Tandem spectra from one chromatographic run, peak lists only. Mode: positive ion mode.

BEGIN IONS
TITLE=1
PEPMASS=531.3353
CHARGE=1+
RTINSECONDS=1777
265.140 6
327.256 8
331.337 5
361.390 6
387.256 7
388.271 9
409.441 7
412.271 8
441.312 7
443.366 10
449.013 10
455.734 9
457.527 7
467.969 6
469.046 7
471.340 21
472.354 19
473.382 15
475.425 97
486.837 17
495.271 12
496.411 6
498.581 12
500.651 20
512.746 6
513.522 100
514.287 7
522.347 41
END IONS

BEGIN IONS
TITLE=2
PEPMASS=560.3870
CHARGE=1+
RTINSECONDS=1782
163.162 7
237.240 12
309.323 7
323.223 11
397.333 11
461.459 9
472.349 8
475.202 16
476.254 10
479.239 7
486.580 8
496.443 7
497.398 33
499.839 7
500.587 9
501.396 13
502.380 11
503.392 24
504.362 10
514.628 15
515.932 15
518.734 14
520.415 8
525.654 11
542.479 100
543.472 62
551.814 14
552.650 16
END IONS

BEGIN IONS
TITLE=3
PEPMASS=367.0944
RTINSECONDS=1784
137.129 5
151.163 8
198.250 4
207.136 4
240.194 5
254.316 13
282.315 7
307.290 8
309.067 100
310.239 6
340.136 38
END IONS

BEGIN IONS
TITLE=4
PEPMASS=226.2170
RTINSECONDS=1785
123.023 6
128.124 4
140.170 5
149.187 5
150.146 8
152.094 9
162.089 8
166.133 25
169.120 4
180.208 11
191.197 7
208.097 100
209.148 19
END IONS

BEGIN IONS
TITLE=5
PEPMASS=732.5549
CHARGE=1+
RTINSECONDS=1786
183.966 100
269.173 57
301.118 23
455.318 18
469.410 37
487.351 28
655.506 34
715.443 7
END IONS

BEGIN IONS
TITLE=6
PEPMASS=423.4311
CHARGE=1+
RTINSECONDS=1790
140.083 100
363.338 6
378.367 8
387.460 6
405.402 63
406.475 14
414.837 5
END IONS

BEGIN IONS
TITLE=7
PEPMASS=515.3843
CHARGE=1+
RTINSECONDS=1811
165.077 9
300.345 13
349.215 16
369.316 9
381.252 16
382.267 7
388.363 9
398.247 9
402.381 12
403.413 7
413.485 12
419.349 8
427.316 11
430.130 26
432.270 7
441.329 19
454.977 9
455.668 23
457.458 20
459.376 22
471.361 11
479.476 16
485.267 7
496.728 14
497.494 100
498.481 29
499.131 10
507.378 8
END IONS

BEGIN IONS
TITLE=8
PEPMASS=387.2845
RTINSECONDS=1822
109.029 9
149.021 10
159.105 8
163.157 10
177.218 6
179.084 8
181.089 8
187.078 33
191.173 9
201.172 10
203.252 13
217.277 10
219.199 13
233.246 17
261.263 8
303.159 26
313.178 23
327.373 18
329.203 34
331.159 16
342.327 9
343.192 12
344.069 9
344.959 7
351.373 12
368.405 20
369.446 100
370.363 34
END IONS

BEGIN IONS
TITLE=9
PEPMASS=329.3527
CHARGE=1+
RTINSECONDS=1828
98.984 100
100.990 8
128.954 17
160.201 8
167.078 8
174.992 18
209.096 11
217.049 17
226.886 14
243.952 8
255.120 10
273.112 62
281.064 7
298.886 8
311.164 25
END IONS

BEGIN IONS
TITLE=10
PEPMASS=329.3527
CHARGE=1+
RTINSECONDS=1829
174.974 5
177.103 9
209.226 9
217.058 15
228.763 4
231.264 4
245.178 9
251.007 44
253.055 100
254.145 4
255.134 9
269.198 12
270.283 8
273.141 52
286.191 5
301.696 6
311.385 48
312.382 28
END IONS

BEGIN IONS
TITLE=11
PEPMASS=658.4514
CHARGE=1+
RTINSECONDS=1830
187.030 14
241.169 20
255.224 45
387.266 34
441.300 100
569.497 9
587.559 24
640.821 7
641.592 23
END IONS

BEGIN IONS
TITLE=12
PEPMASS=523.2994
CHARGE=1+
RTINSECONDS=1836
116.991 14
193.043 13
221.066 13
309.159 11
325.232 41
401.252 100
505.521 5
END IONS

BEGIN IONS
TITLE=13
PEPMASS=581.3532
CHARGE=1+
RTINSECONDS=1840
137.944 26
310.309 23
337.099 38
357.284 26
364.241 36
381.312 26
422.938 29
427.264 37
461.072 35
469.386 32
481.432 23
485.463 76
489.446 35
492.452 33
494.451 31
496.488 80
497.308 35
507.515 32
519.418 52
523.471 80
525.238 58
526.373 35
535.525 41
543.417 25
549.733 28
562.896 80
563.572 100
564.536 70
END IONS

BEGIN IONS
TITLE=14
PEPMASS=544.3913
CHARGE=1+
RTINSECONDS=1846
123.057 18
242.926 11
278.220 19
282.934 12
355.296 14
369.139 11
384.315 14
390.404 17
407.485 13
427.852 11
457.470 31
458.948 21
460.060 21
471.430 22
481.410 32
484.401 38
485.451 31
488.415 29
499.372 13
501.282 28
506.912 12
509.500 31
514.419 13
526.444 83
527.401 100
528.215 11
528.975 13
535.655 30
END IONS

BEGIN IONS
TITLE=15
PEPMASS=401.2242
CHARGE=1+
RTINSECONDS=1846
283.263 4
289.098 2
290.100 1
311.294 11
312.298 22
313.301 5
345.162 28
346.165 25
401.224 100
END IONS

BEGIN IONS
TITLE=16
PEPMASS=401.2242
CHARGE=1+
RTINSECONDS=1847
283.340 17
311.287 40
312.318 100
313.376 18
342.264 7
345.196 60
346.209 62
347.307 4
384.434 13
385.322 8
END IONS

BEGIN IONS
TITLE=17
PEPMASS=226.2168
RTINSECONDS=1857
57.997 6
83.040 8
86.108 74
110.901 11
126.068 13
128.988 15
136.026 7
138.150 22
139.054 11
140.007 6
141.089 22
142.087 8
150.188 10
152.130 10
154.980 7
166.138 48
167.101 80
168.179 17
168.993 32
170.149 9
180.092 9
182.100 11
183.129 7
191.112 8
192.157 13
193.131 24
208.180 100
209.151 83
END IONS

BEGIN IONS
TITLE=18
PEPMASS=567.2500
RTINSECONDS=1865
211.119 9
311.294 6
312.377 8
321.938 13
481.959 5
507.294 5
549.414 49
550.373 100
END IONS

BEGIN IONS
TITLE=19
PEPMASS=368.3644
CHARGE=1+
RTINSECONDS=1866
295.326 5
310.223 4
340.364 100
341.334 6
350.393 32
351.324 5
END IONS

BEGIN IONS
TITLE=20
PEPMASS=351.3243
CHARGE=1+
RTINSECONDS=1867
83.116 19
97.047 31
111.096 88
113.063 22
123.032 49
137.127 78
155.096 17
163.129 18
165.145 26
175.165 23
189.217 31
191.244 37
199.221 34
207.191 17
217.259 15
233.226 35
235.264 50
253.152 23
266.287 35
267.249 33
269.084 17
289.259 17
293.316 100
295.335 29
305.296 20
307.349 46
309.261 42
315.354 72
END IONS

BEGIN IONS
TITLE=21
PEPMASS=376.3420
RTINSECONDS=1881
110.980 33
128.954 100
132.035 38
164.172 36
177.224 40
333.104 38
341.818 36
END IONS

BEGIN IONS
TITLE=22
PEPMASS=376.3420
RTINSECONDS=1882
83.092 4
277.218 4
292.173 8
293.246 5
302.339 5
317.251 4
317.961 5
341.362 7
358.342 17
359.391 100
END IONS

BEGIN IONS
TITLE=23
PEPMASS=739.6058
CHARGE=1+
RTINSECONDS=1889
184.014 8
287.188 8
292.152 8
344.187 19
366.293 17
381.117 23
399.386 100
517.474 9
533.621 8
559.565 10
615.575 13
643.406 8
647.648 8
654.398 12
660.645 8
665.771 97
666.827 10
679.492 11
680.456 31
693.547 8
701.546 17
703.604 14
717.985 12
720.930 16
721.701 47
722.728 25
723.472 9
731.765 11
END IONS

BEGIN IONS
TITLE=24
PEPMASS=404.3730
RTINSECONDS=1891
137.019 24
138.022 5
329.243 17
330.246 100
END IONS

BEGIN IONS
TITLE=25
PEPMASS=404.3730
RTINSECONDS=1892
136.947 14
329.300 21
330.278 100
331.317 4
386.360 9
387.421 8
END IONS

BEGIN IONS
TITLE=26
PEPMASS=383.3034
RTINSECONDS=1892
109.102 4
121.060 2
180.098 2
212.214 3
218.083 2
220.943 2
244.857 2
314.741 3
327.079 3
332.680 2
354.377 3
355.376 7
383.301 100
END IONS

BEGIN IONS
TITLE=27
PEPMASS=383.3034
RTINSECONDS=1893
95.059 4
109.041 6
127.086 8
139.131 6
150.174 5
151.172 12
155.058 8
183.230 17
193.166 5
228.274 7
229.280 8
253.195 14
257.193 9
261.075 5
269.173 4
279.260 7
289.320 4
299.159 8
311.069 6
323.327 45
327.124 23
337.357 5
338.353 10
341.253 18
365.396 100
366.429 8
END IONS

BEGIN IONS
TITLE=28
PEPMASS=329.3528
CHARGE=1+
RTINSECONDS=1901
98.984 100
113.982 7
128.953 9
174.992 15
183.063 8
185.117 7
197.081 9
209.097 10
225.920 6
226.886 13
255.122 11
267.010 6
END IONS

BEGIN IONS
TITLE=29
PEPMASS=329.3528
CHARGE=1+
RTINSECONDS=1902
56.924 7
123.053 6
137.122 4
175.043 15
177.030 7
181.083 5
209.064 6
251.111 43
252.975 100
255.218 7
269.246 17
273.284 7
287.204 8
301.200 5
311.376 44
END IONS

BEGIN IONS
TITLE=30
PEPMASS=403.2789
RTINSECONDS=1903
137.018 23
329.242 100
403.279 13
END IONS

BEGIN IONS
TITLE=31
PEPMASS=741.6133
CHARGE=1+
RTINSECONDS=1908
439.417 18
443.411 15
457.314 18
463.499 18
475.341 14
479.303 17
505.379 13
511.464 13
514.351 13
553.612 34
601.150 24
616.855 16
623.207 16
645.423 18
647.859 20
649.795 18
656.591 16
659.401 16
667.789 39
679.397 42
681.615 36
682.787 79
683.691 55
697.924 48
700.062 19
711.345 28
713.824 17
723.908 100
END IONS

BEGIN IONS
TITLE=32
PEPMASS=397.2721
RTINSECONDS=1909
97.093 5
109.101 8
116.077 5
128.954 10
192.222 6
210.015 6
212.975 6
323.225 100
323.922 6
341.235 36
354.371 25
356.853 9
368.389 8
375.253 6
397.277 15
END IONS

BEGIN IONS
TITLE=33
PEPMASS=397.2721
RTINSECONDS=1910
95.086 8
109.026 4
123.131 5
137.146 6
163.169 6
309.284 5
313.103 5
323.321 100
324.335 6
337.314 12
339.344 5
340.322 9
341.298 11
367.435 7
378.158 5
379.406 49
380.387 23
END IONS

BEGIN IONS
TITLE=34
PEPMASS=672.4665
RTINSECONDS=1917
201.174 16
255.213 71
401.294 40
455.346 100
583.619 9
601.449 33
655.653 31
END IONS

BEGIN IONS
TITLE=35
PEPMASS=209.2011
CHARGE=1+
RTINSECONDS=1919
98.868 5
121.153 18
122.981 28
128.970 14
133.107 16
136.093 5
138.891 29
147.083 6
149.101 15
153.136 36
166.199 4
167.111 5
167.933 8
173.042 7
179.102 7
181.097 7
182.179 28
191.175 100
192.180 5
206.198 5
END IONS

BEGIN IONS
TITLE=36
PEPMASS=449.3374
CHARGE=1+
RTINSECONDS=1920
95.085 55
117.145 48
128.953 100
133.952 55
149.110 56
207.205 53
260.950 46
265.139 58
334.056 51
334.066 50
431.391 86
END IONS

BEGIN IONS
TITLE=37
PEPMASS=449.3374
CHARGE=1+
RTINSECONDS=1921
151.082 4
177.018 5
179.170 5
221.240 9
229.120 5
289.230 6
336.099 6
337.090 8
360.912 4
363.829 8
371.342 6
377.443 5
389.336 29
391.372 21
392.403 5
393.280 41
402.275 4
403.728 6
404.455 11
405.399 4
413.413 12
414.379 5
421.501 6
423.180 4
431.384 100
432.450 27
433.335 8
END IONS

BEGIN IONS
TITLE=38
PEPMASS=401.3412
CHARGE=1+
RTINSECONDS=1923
202.176 6
215.204 5
220.222 4
254.257 7
258.216 5
272.235 7
283.212 12
311.376 5
312.294 6
313.281 4
329.349 11
342.238 4
365.364 13
366.325 52
367.284 5
383.323 18
384.357 100
385.310 11
END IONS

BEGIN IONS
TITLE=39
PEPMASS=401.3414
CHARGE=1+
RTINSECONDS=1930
175.020 10
201.185 5
219.203 5
247.257 5
253.256 5
271.327 6
275.270 5
311.325 19
312.338 11
341.317 4
355.369 8
365.349 64
366.384 5
383.380 100
384.371 7
END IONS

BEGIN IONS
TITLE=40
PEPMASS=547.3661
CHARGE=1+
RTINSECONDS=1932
259.125 16
263.042 10
321.287 7
325.119 8
329.306 6
363.365 6
375.285 6
387.739 10
423.138 11
428.445 15
439.865 10
445.451 7
451.369 13
463.254 8
466.346 13
472.985 13
484.515 7
487.407 24
489.734 9
490.662 8
491.324 6
502.420 8
503.383 26
525.389 7
528.885 33
529.642 100
530.530 57
538.973 20
END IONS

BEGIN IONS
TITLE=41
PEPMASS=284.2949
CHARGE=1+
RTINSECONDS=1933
122.040 9
135.063 5
139.129 5
143.082 7
153.089 5
155.161 8
156.100 9
163.047 12
165.017 7
181.235 16
187.031 14
199.157 19
200.019 6
202.122 9
210.221 19
214.142 10
214.749 6
223.043 6
224.285 11
225.203 24
226.287 11
228.093 15
238.154 7
239.202 100
243.176 9
266.242 48
267.278 95
268.104 8
END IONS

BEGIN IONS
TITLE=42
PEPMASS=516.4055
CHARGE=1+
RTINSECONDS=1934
291.078 7
292.082 7
347.140 29
348.144 36
403.203 43
404.206 100
460.269 13
END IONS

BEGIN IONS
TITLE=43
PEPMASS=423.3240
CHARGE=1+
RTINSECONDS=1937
177.226 5
209.183 4
237.179 5
247.257 5
308.188 4
321.269 7
363.350 21
365.222 5
366.403 5
367.391 5
375.461 18
377.406 15
378.342 16
380.830 4
382.339 17
387.283 17
391.334 5
405.357 100
406.324 33
414.686 9
END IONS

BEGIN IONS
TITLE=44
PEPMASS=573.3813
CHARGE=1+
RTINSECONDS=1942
185.056 5
195.082 4
239.137 8
289.268 6
295.869 5
336.223 5
352.410 5
426.652 9
447.431 6
480.810 8
481.768 5
489.324 8
491.556 5
492.511 8
494.879 8
496.876 7
497.562 8
499.421 7
513.485 21
515.338 38
517.487 9
528.335 16
529.349 12
537.597 16
541.321 9
555.406 100
556.490 20
564.697 5
END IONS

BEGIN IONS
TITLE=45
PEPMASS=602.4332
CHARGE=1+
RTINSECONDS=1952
317.966 9
327.279 14
384.360 10
411.263 9
455.438 12
470.421 9
490.677 10
500.283 12
502.515 19
515.404 100
520.503 12
521.393 11
526.485 15
539.349 19
542.261 25
545.174 16
546.384 10
555.422 37
557.702 20
566.641 14
567.355 21
570.636 19
571.736 13
583.678 17
584.563 59
585.462 68
586.354 9
593.676 29
END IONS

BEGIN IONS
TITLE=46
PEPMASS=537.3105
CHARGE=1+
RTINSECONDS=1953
193.118 5
282.146 5
300.284 8
339.266 10
399.435 13
477.398 6
478.497 6
479.457 11
492.312 15
504.227 27
519.564 55
520.301 100
END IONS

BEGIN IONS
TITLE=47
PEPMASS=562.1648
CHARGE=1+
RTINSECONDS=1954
361.285 100
362.288 23
403.204 9
404.207 36
405.213 9
459.264 9
460.269 42
461.272 20
516.330 18
517.332 11
543.447 4
562.162 18
END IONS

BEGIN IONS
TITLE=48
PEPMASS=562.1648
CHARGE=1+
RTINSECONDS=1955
361.366 29
362.407 7
515.400 7
516.440 82
517.436 100
543.634 4
544.652 6
END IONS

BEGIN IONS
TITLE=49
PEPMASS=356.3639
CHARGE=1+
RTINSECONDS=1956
90.054 44
92.049 27
111.118 24
132.975 28
151.016 26
162.846 28
167.965 26
265.298 30
286.012 44
296.330 43
324.329 53
333.720 30
338.343 100
END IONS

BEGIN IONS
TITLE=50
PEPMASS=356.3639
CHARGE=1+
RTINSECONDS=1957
118.155 15
133.166 14
230.174 16
234.177 16
242.179 20
245.193 13
246.186 11
273.274 10
276.208 13
283.253 25
286.235 18
293.960 14
296.329 59
297.178 32
300.146 26
309.379 16
310.350 38
311.388 46
312.323 15
314.347 9
320.299 11
324.397 58
325.327 25
326.216 19
328.374 25
329.086 13
339.412 100
346.926 14
END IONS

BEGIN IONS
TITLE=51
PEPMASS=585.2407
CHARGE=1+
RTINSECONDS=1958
149.002 17
225.015 10
300.844 87
306.040 13
307.268 15
311.387 50
375.462 13
390.388 15
411.298 19
433.409 16
452.513 12
458.858 12
465.400 10
494.782 22
510.352 16
522.303 33
525.398 32
527.224 67
528.614 12
529.215 19
540.006 17
541.474 21
543.313 10
566.555 28
567.465 100
568.641 47
576.424 13
578.726 36
END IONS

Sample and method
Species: Homo sapiens
Instrument: LTQ Orbitrap Velos
This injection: material: primary lung fibroblasts; time: 36 h; method: lipidomics LC-MS/MS, positive mode, HSS T3, LTQ Orbitrap Velos; treatment: mock infection (no virus)
Dataset: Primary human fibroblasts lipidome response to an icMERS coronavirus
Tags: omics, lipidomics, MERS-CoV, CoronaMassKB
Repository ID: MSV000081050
